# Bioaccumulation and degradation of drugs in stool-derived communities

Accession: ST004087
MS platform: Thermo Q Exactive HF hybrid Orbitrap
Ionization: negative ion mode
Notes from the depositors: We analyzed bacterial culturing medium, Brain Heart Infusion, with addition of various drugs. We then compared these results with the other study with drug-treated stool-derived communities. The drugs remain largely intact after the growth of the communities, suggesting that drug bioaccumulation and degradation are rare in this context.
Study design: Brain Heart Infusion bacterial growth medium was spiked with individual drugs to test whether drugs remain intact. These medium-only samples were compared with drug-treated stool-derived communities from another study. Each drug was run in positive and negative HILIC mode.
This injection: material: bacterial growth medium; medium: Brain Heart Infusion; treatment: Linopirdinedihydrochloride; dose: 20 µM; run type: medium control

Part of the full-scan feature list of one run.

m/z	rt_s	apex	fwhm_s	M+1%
807.912	153	2.1e5	2	-
156.077	153	1.6e5	2	-
399.985	154	1.2e6	3	-
535.960	154	6.3e5	2	-
201.981	154	3.7e5	2	-
475.181	154	3.7e5	3	23
285.107	154	3.5e5	5	-
223.083	154	3.3e5	5	-
739.923	154	2.7e5	2	-
297.070	154	2.1e5	3	-
506.237	154	1.3e6	2	20
227.077	154	1.0e6	2	-
173.926	154	8.8e5	5	-
499.205	154	5.6e5	3	-
483.022	154	3.1e5	2	-
316.188	154	3.0e5	3	-
114.055	154	2.9e5	6	-
569.258	154	2.8e5	3	-
512.273	154	2.6e5	2	-
551.010	154	2.2e5	2	-
427.183	154	1.7e5	2	-
209.066	154	1.7e5	2	-
618.998	154	1.6e5	2	-
489.236	154	1.5e5	3	-
314.172	154	1.5e5	5	-
360.128	154	1.5e5	4	-
219.081	154	1.0e6	4	-
347.047	154	7.9e5	3	-
602.284	154	7.3e5	3	36
284.162	154	7.3e5	3	-
356.146	154	7.2e5	3	-
415.035	154	4.4e5	2	-
358.199	154	3.6e5	4	-
95.013	154	3.5e5	3	-
272.162	154	3.3e5	4	-
443.179	154	3.0e5	4	-
349.125	154	2.8e5	2	-
129.936	154	2.6e5	5	-
305.018	154	2.0e5	3	-
292.140	155	1.3e6	3	15
146.045	155	1.3e6	2	-
124.007	155	1.2e6	2	-
381.188	155	9.2e5	2	-
77.024	155	8.8e5	2	-
411.199	155	8.5e5	2	-
338.110	155	8.4e5	2	-
77.026	155	8.3e5	2	-
371.266	155	6.0e5	2	-
170.045	155	5.6e5	2	-
173.056	155	4.9e5	3	-
399.145	155	4.6e5	2	-
201.051	155	3.4e5	2	-
256.044	155	3.1e5	2	-
369.214	155	3.1e5	2	-
171.040	155	3.0e5	3	-
416.131	155	2.6e5	3	-
207.051	155	2.6e5	4	-
127.628	155	2.5e5	2	-
262.093	155	2.3e5	2	-
128.443	155	2.3e5	2	-
200.056	155	2.1e5	2	-
245.134	155	1.8e5	2	-
385.209	155	1.4e6	2	16
251.104	155	1.3e6	3	-
188.056	155	8.0e5	2	-
346.162	155	7.7e5	1	-
144.029	155	6.6e5	2	-
132.029	155	6.1e5	2	-
329.109	155	5.0e5	2	-
202.108	155	4.2e5	4	-
193.071	155	4.2e5	3	-
242.078	155	3.6e5	4	-
228.960	155	3.3e5	2	-
176.056	155	3.3e5	3	-
210.957	155	2.2e5	2	-
341.183	155	2.1e5	12	-
357.214	155	2.1e5	2	-
327.131	155	2.1e5	5	-
218.116	155	2.0e5	4	-
284.045	155	2.0e5	3	-
371.194	155	2.0e5	5	-
125.024	155	1.8e5	4	-
344.183	156	1.5e6	2	-
175.024	156	1.3e6	1	-
440.252	156	1.3e6	3	25
583.310	156	1.1e6	2	37
279.099	156	1.1e6	2	-
354.131	156	1.0e6	2	-
115.003	156	1.0e6	3	-
205.035	156	8.3e5	2	-
68.995	156	8.1e5	21	-
332.183	156	8.0e5	2	-
216.051	156	8.0e5	1	-
117.928	156	5.0e5	2	-
393.188	156	4.2e5	3	-
61.987	156	3.9e5	2	-
264.110	156	3.9e5	3	-
99.925	156	3.8e5	3	-
246.062	156	3.7e5	2	-
470.189	156	3.7e5	2	-
218.067	156	3.3e5	2	-
126.019	156	3.1e5	2	-
204.051	156	3.0e5	5	-
439.220	156	2.9e5	2	-
247.094	156	2.4e5	3	-
352.151	156	2.3e5	5	-
213.088	156	2.3e5	2	-
72.992	156	1.7e5	4	-
666.348	156	1.5e6	2	25
353.157	156	1.3e6	2	-
205.065	156	1.1e6	2	-
275.089	156	7.8e5	2	-
232.931	156	5.3e5	2	-
343.199	156	4.3e5	2	-
445.231	156	2.7e5	3	-
146.082	156	2.3e5	7	-
142.050	156	2.3e5	5	-
155.118	156	1.5e5	3	-
144.991	156	1.4e5	6	-
640.332	156	1.2e6	2	29
447.192	156	1.0e6	2	20
228.062	156	6.8e5	2	-
292.130	156	6.1e5	2	-
774.332	156	6.0e5	2	57
435.200	156	5.7e5	2	-
704.309	156	5.6e5	3	52
190.279	156	4.5e5	10	-
335.146	156	4.0e5	2	-
241.081	156	3.3e5	2	-
132.066	156	3.1e5	2	-
389.183	156	1.8e5	2	-
300.157	156	1.5e5	2	-
487.241	156	1.5e5	3	-
302.172	157	8.1e5	4	-
576.235	157	6.8e5	2	-
159.040	157	3.4e5	2	-
399.273	157	3.0e5	2	-
191.000	157	2.4e5	2	-
327.118	157	2.2e5	2	-
333.973	157	2.0e5	2	-
188.093	157	1.0e6	6	-
431.142	157	1.0e6	2	-
475.205	157	7.5e5	2	-
185.056	157	7.5e5	2	-
351.105	157	6.0e5	2	-
261.073	157	4.7e5	2	-
286.104	157	4.0e5	2	-
104.034	157	3.4e5	4	-
373.123	157	3.0e5	3	-
283.055	157	2.7e5	2	-
473.153	157	2.3e5	2	-
191.041	157	2.2e5	2	-
233.155	157	1.9e5	7	-
415.220	157	1.6e5	6	-
274.130	157	1.5e5	3	-
329.060	158	4.2e5	2	-
433.194	158	4.1e5	2	-
407.167	158	3.8e5	2	-
64.783	158	3.4e5	3	-
406.183	158	2.8e5	2	-
64.782	158	2.8e5	3	-
245.078	158	2.2e5	3	-
327.168	158	2.0e5	4	-
312.119	158	2.0e5	3	-
289.937	158	1.9e5	3	-
260.127	158	1.9e5	3	-
190.928	158	1.9e5	3	-
275.071	158	5.9e5	3	-
854.428	158	4.5e5	3	-
474.221	158	1.7e5	2	-
246.111	158	1.3e5	2	-
331.113	159	6.3e5	3	-
242.126	159	4.9e5	2	-
435.247	159	4.6e5	2	-
439.194	159	3.1e5	2	-
576.271	159	2.9e5	2	-
217.178	159	2.6e5	5	-
277.123	159	2.2e5	3	-
355.199	159	7.0e5	3	-
395.131	159	6.0e5	3	-
171.040	159	3.5e5	2	-
202.072	159	2.7e5	2	-
372.139	159	2.5e5	3	-
364.199	159	2.1e5	3	-
235.076	159	1.4e6	3	12
436.157	159	9.6e5	2	-
281.114	159	9.5e5	2	-
315.094	159	8.8e5	2	-
209.066	159	8.1e5	4	-
191.764	159	4.4e5	7	-
310.097	159	3.6e5	3	-
215.115	159	3.3e5	2	-
510.230	159	2.9e5	2	-
350.137	159	1.6e5	6	-
227.104	160	1.3e6	3	-
348.124	160	1.2e6	2	-
316.115	160	1.1e6	2	-
438.210	160	1.0e6	2	-
156.066	160	9.6e5	3	-
85.028	160	9.0e5	5	-
